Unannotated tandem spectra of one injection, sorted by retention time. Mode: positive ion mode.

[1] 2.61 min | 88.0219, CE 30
Intense (above 30% of base peak) at m/z 70.0662.
Faint (below 10%) at m/z 72.9988; 69.0706; 56.0502; 68.0503; 71.0135.

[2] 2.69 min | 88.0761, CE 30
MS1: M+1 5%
Intense (above 30% of base peak) at m/z 88.0762.
Moderate (10-30%) at m/z 70.0661.
Faint (below 10%) at m/z 72.9987; 56.0502; 69.0706.

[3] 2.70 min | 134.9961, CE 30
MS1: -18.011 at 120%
Intense (above 30% of base peak) at m/z 107.0501; 95.0501; 91.0551; 84.9604.
Moderate (10-30%) at m/z 72.9065.

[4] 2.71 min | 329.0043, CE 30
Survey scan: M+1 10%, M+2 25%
Intense (above 30% of base peak) at m/z 98.9845.
Faint (below 10%) at m/z 174.9929; 176.9902.

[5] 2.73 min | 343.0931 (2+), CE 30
Intense (above 30% of base peak) at m/z 84.0452; 130.0506; 156.0660; 76.0398; 177.0321.
Moderate (10-30%) at m/z 179.0488; 243.0435; 380.1128; 235.0221; 257.0787; 231.0444; 90.0555; 140.0166; 355.0774; 211.0202.
Faint (below 10%) at m/z 308.0891; 245.0617; 112.0510; 267.0513; 74.0070; 334.1040; 71.7249; 683.5098; 202.0699; 261.0532; 128.0706; 238.8652; 68.2633; 515.7704; 209.0025; 305.0801; 115.8033; 150.7934; 80.7070; 112.4910; 116.4859.

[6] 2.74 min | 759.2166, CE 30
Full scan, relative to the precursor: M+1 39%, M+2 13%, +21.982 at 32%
Intense (above 30% of base peak) at m/z 233.0592; 148.0426.
Moderate (10-30%) at m/z 176.0381; 305.0806; 380.1130; 251.0678; 179.0491.
Faint (below 10%) at m/z 70.0515; 130.0326; 162.0217; 245.0580; 234.0614; 76.0224; 291.0623; 215.0484; 363.0857.

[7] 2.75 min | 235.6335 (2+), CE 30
Intense (above 30% of base peak) at m/z 70.0657; 240.1338.
Moderate (10-30%) at m/z 129.1024; 132.0285; 116.0709; 179.1060.
Faint (below 10%) at m/z 145.0230; 84.0454; 169.0598; 227.1018; 71.0692; 241.1361; 235.6350; 118.0128; 222.1247; 57.0708; 185.4273; 373.2076; 191.0255; 320.6250; 107.8848; 199.1087; 220.3240; 61.4423; 125.4889; 52.9362.

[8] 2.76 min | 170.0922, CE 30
Intense (above 30% of base peak) at m/z 89.0715; 152.0815; 72.0451.
Moderate (10-30%) at m/z 92.0502; 93.0573; 110.0717.
Faint (below 10%) at m/z 83.0861; 157.0178.

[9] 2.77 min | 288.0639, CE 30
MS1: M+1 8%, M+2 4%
Intense (above 30% of base peak) at m/z 242.0586.
Moderate (10-30%) at m/z 119.0863; 185.0374.
Faint (below 10%) at m/z 135.0799; 225.0326; 196.0529; 107.0493; 243.0619; 271.0399; 181.0611; 288.0667.

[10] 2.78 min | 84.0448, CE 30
Intense (above 30% of base peak) at m/z 84.0453.
Moderate (10-30%) at m/z 56.0502.
Faint (below 10%) at m/z 55.0552; 56.9655.

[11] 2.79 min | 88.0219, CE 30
Intense (above 30% of base peak) at m/z 70.0661.
Faint (below 10%) at m/z 72.9988; 69.0706.

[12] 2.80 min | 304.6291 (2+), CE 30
Intense (above 30% of base peak) at m/z 148.0427; 76.0224; 130.0325.
Moderate (10-30%) at m/z 84.0447; 233.0589; 479.2099.
Faint (below 10%) at m/z 173.0924; 156.0648; 187.1078; 72.0817; 359.1546; 335.1548; 86.0969; 301.1709; 480.2150; 212.0561; 408.1347; 264.0837; 376.1862; 287.0676; 111.1175; 395.7997; 540.9413; 58.9960; 225.6320; 471.5800.

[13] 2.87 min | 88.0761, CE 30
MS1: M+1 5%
Intense (above 30% of base peak) at m/z 88.0762.
Moderate (10-30%) at m/z 70.0662.
Faint (below 10%) at m/z 72.9987; 69.0706; 56.0502; 72.0451; 58.0659; 71.0691; 68.0503.

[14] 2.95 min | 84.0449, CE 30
Intense (above 30% of base peak) at m/z 84.0453.
Moderate (10-30%) at m/z 56.0502.
Faint (below 10%) at m/z 55.0551; 71.9530.

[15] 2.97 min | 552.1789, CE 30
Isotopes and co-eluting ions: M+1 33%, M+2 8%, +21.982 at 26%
Intense (above 30% of base peak) at m/z 152.0571.
Faint (below 10%) at m/z 137.0461.

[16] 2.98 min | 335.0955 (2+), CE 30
Intense (above 30% of base peak) at m/z 76.0224; 156.0647; 344.0945; 179.0491; 162.0215.
Moderate (10-30%) at m/z 159.0278; 287.0690; 136.0623; 233.0593; 142.0322; 84.0446; 232.0771; 184.0603; 308.0891; 58.9955; 170.0271; 183.0766.
Faint (below 10%) at m/z 298.0867; 259.0724; 255.1080; 116.0164; 321.0611; 72.4897; 472.0466; 416.1089; 86.8297; 237.7347; 99.4522; 215.0484; 157.6373; 310.5450; 172.4133; 83.9147; 69.0831; 63.3388; 123.6912.

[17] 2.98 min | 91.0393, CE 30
Intense (above 30% of base peak) at m/z 72.0817.
Moderate (10-30%) at m/z 72.9378.
Faint (below 10%) at m/z 70.0662; 73.0851; 60.0451; 55.9353; 68.9407.

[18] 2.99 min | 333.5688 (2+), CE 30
Intense (above 30% of base peak) at m/z 136.0621; 302.0398.
Moderate (10-30%) at m/z 320.0539; 97.0289.
Faint (below 10%) at m/z 348.0682; 125.0708; 232.0835; 216.0303; 338.0636; 301.0576; 204.0652; 330.0634; 203.0816; 137.0658; 303.0435; 400.0154; 221.0921; 321.0556; 71.4045; 98.9844; 108.0444; 284.0334.

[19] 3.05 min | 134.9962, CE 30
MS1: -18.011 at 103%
Intense (above 30% of base peak) at m/z 107.0500; 84.9604; 95.0501; 91.0542.

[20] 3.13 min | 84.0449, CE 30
Intense (above 30% of base peak) at m/z 84.0453.
Moderate (10-30%) at m/z 56.0502.
Faint (below 10%) at m/z 55.0551.

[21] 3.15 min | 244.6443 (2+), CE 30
Intense (above 30% of base peak) at m/z 86.0969; 375.1995.
Moderate (10-30%) at m/z 142.0322; 246.1569; 70.0662; 71.3661; 113.0350; 69.0706; 84.0446.
Faint (below 10%) at m/z 170.0271; 197.1304; 74.0970; 90.0555; 357.1873; 304.1624; 253.1676; 171.1492; 229.9293; 226.1795; 250.4014; 270.1913; 424.0210; 86.9842; 127.7975; 61.3101.

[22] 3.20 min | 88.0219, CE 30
Intense (above 30% of base peak) at m/z 70.0661.
Faint (below 10%) at m/z 72.9986; 69.8830; 69.0706; 56.0502; 68.0503; 58.0659.

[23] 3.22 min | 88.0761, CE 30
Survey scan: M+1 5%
Intense (above 30% of base peak) at m/z 88.0762.
Moderate (10-30%) at m/z 70.0662.
Faint (below 10%) at m/z 72.9987; 69.0706; 56.0506.

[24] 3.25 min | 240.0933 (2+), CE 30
Intense (above 30% of base peak) at m/z 144.1014; 185.5755; 98.0966; 84.0453; 208.5790; 69.7640; 162.5723.
Moderate (10-30%) at m/z 163.0746; 179.0485; 130.0508; 76.0400; 233.0593; 157.0645; 162.0217; 134.0615; 59.0501; 171.5768; 217.0908; 286.1243; 95.0862; 89.0604.
Faint (below 10%) at m/z 209.0799; 72.0817; 308.0942; 148.0597; 186.0780; 116.1065; 103.0390; 83.0861; 245.0981; 425.3324; 58.8488; 295.1121; 102.2520; 66.6838; 92.7123.

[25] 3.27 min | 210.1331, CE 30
Intense (above 30% of base peak) at m/z 192.0513; 149.9609; 87.0450; 105.9359; 129.0175; 66.0179.

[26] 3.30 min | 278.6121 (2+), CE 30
Intense (above 30% of base peak) at m/z 84.0453; 130.0506; 249.1352; 149.0227; 122.0720; 427.1783; 324.1496.
Moderate (10-30%) at m/z 76.0400; 325.1316; 223.0760; 71.2639; 162.5786; 251.0717; 281.1052; 195.5829; 195.0806.
Faint (below 10%) at m/z 261.1853; 283.1231; 129.1803; 463.6111; 236.1711; 482.3681; 84.4296; 150.9481; 108.1585; 154.0867.

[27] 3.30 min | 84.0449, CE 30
Intense (above 30% of base peak) at m/z 84.0453.
Moderate (10-30%) at m/z 56.0502.
Faint (below 10%) at m/z 55.0551; 71.9530.

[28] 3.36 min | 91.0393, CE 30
Intense (above 30% of base peak) at m/z 72.0817.
Faint (below 10%) at m/z 72.9378; 70.0662; 60.0451; 65.0394; 56.8922.

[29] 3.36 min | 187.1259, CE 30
Intense (above 30% of base peak) at m/z 142.1222; 88.0221; 187.1272.
Moderate (10-30%) at m/z 172.9924.
Faint (below 10%) at m/z 83.0861; 144.9982; 116.9668; 86.0606; 126.0548; 80.9462; 159.9834; 105.0480; 154.9813; 109.0656; 152.1068; 131.9535; 100.0769; 119.9751.

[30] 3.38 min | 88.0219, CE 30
Intense (above 30% of base peak) at m/z 70.0661.
Faint (below 10%) at m/z 72.9987; 69.0705; 56.0506; 58.0659.

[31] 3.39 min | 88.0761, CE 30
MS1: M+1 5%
Intense (above 30% of base peak) at m/z 88.0762.
Moderate (10-30%) at m/z 70.0661.
Faint (below 10%) at m/z 72.9987; 69.0706; 68.0503; 56.0502.

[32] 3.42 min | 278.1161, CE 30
Intense (above 30% of base peak) at m/z 235.1694; 149.0231; 223.0760; 261.1853.
Moderate (10-30%) at m/z 215.0484; 88.9266; 70.9704.

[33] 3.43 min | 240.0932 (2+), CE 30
Intense (above 30% of base peak) at m/z 144.1013; 98.0974; 185.5756; 84.0453; 208.5784; 130.0503; 179.0492; 162.0215; 162.5722.
Moderate (10-30%) at m/z 76.0399; 233.0591; 69.7618; 286.1243; 163.0752; 134.0615; 186.0780; 217.0908; 148.5754; 308.0891; 157.0645.
Faint (below 10%) at m/z 105.0337; 72.0817; 209.0799; 116.1077; 267.1175; 95.0862; 59.0501; 67.0551; 295.1121; 103.0390; 189.0330; 89.0604; 160.0794; 245.0944; 136.0397; 157.5660.

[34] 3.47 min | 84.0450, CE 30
Intense (above 30% of base peak) at m/z 84.0453.
Moderate (10-30%) at m/z 56.0506.
Faint (below 10%) at m/z 55.0551; 71.9524; 56.9659.

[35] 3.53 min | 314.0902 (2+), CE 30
Intense (above 30% of base peak) at m/z 130.0506; 84.0453; 231.0440; 90.0555.
Moderate (10-30%) at m/z 191.0481; 76.0400; 91.0551; 179.0492; 308.0891; 235.0221; 177.0326; 71.7479; 322.1058.
Faint (below 10%) at m/z 193.0651; 369.0912; 199.0714; 243.0439; 144.0654; 149.0231; 233.0593; 135.1562; 249.0353; 70.0662; 202.5502; 213.1232; 73.5244; 63.4072; 137.0461; 80.3472; 146.1711; 84.7203; 203.5464; 136.0623; 226.0312.

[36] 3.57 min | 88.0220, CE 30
Intense (above 30% of base peak) at m/z 70.0661.
Faint (below 10%) at m/z 72.9986; 69.0705; 56.0505.

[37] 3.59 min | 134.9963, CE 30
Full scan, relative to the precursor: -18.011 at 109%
Intense (above 30% of base peak) at m/z 107.0500; 84.9604; 91.0551; 95.0501.

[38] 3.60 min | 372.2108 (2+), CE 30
Intense (above 30% of base peak) at m/z 372.2112; 175.1180; 70.0661; 60.0566.
Moderate (10-30%) at m/z 569.3016; 112.0870; 587.3146; 474.2319; 363.6962; 225.1698; 357.2280; 183.1492; 158.0924; 71.0863; 552.2773.
Faint (below 10%) at m/z 570.2969; 497.3167; 157.1093; 364.1972; 115.0869; 57.0708; 116.0709; 370.1696; 588.3150; 387.1969; 85.1017; 129.0550; 88.0762; 117.0736; 457.2023; 70.3933; 342.6877; 213.0878; 253.1675; 213.6465; 242.1979.

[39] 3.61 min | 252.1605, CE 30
Intense (above 30% of base peak) at m/z 69.8852; 98.9843.
Moderate (10-30%) at m/z 136.0623; 252.1619; 149.8669; 57.0708; 90.9530.

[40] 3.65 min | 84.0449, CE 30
Intense (above 30% of base peak) at m/z 84.0453.
Moderate (10-30%) at m/z 56.0502.
Faint (below 10%) at m/z 55.0551; 71.9524.

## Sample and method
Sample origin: Homo sapiens
MS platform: Agilent 6545 QTOF
Material: breast cancer cells
Strain: MDA-MB-231
Extract: 80% methanol
Genotype: control (empty vector)
Sample: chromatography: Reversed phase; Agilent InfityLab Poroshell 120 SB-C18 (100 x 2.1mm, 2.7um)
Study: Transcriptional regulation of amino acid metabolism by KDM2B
